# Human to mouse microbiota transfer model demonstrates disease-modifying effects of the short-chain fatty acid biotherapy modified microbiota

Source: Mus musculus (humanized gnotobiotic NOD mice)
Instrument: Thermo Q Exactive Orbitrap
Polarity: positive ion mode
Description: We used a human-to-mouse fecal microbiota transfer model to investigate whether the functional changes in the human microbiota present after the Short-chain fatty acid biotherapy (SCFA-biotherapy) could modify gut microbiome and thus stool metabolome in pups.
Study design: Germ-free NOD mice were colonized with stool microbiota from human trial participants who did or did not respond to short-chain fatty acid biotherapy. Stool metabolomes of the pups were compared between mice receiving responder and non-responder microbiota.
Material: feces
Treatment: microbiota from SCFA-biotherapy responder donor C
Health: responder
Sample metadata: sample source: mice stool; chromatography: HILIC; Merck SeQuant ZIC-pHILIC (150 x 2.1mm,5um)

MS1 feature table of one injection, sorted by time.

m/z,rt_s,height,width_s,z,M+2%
232.130,623,1.8e6,17,-,-
165.076,623,1.2e6,16,-,-
213.087,624,4.9e6,21,-,-
167.600,624,4.5e6,14,-,-
305.117,624,2.0e6,9,-,-
209.129,624,1.3e6,24,-,-
434.166,624,1.0e6,28,-,-
155.045,625,1.8e6,14,-,-
178.108,625,1.3e6,20,-,-
328.153,625,1.2e6,37,-,-
243.097,625,9.5e5,15,-,-
385.161,625,9.4e5,18,-,-
392.184,625,9.3e5,12,-,-
284.161,625,9.1e5,21,-,-
141.051,625,9.0e5,5,-,-
221.093,626,1.9e6,31,-,-
321.107,626,1.2e6,31,-,-
323.124,627,3.0e6,32,-,-
286.142,627,2.7e6,46,-,-
312.156,627,1.6e6,15,-,-
229.069,627,1.6e6,12,-,-
138.019,627,1.2e6,13,-,-
355.187,627,9.5e5,8,-,-
134.106,627,9.3e5,10,-,-
210.124,627,9.2e5,13,-,-
162.113,628,5.2e6,25,-,-
132.113,628,3.5e6,9,-,-
179.082,628,1.1e6,23,-,-
271.165,628,9.6e5,10,-,-
614.172,629,1.7e6,16,-,-
399.208,629,1.3e6,14,-,-
172.061,629,1.1e6,54,-,-
410.201,629,9.8e5,11,-,-
383.145,629,9.2e5,5,-,-
130.050,630,4.1e6,30,-,-
260.161,630,3.7e6,13,-,-
239.115,630,2.8e6,15,-,-
188.103,630,2.6e6,30,-,-
289.119,630,2.3e6,15,-,-
197.093,630,2.2e6,24,-,-
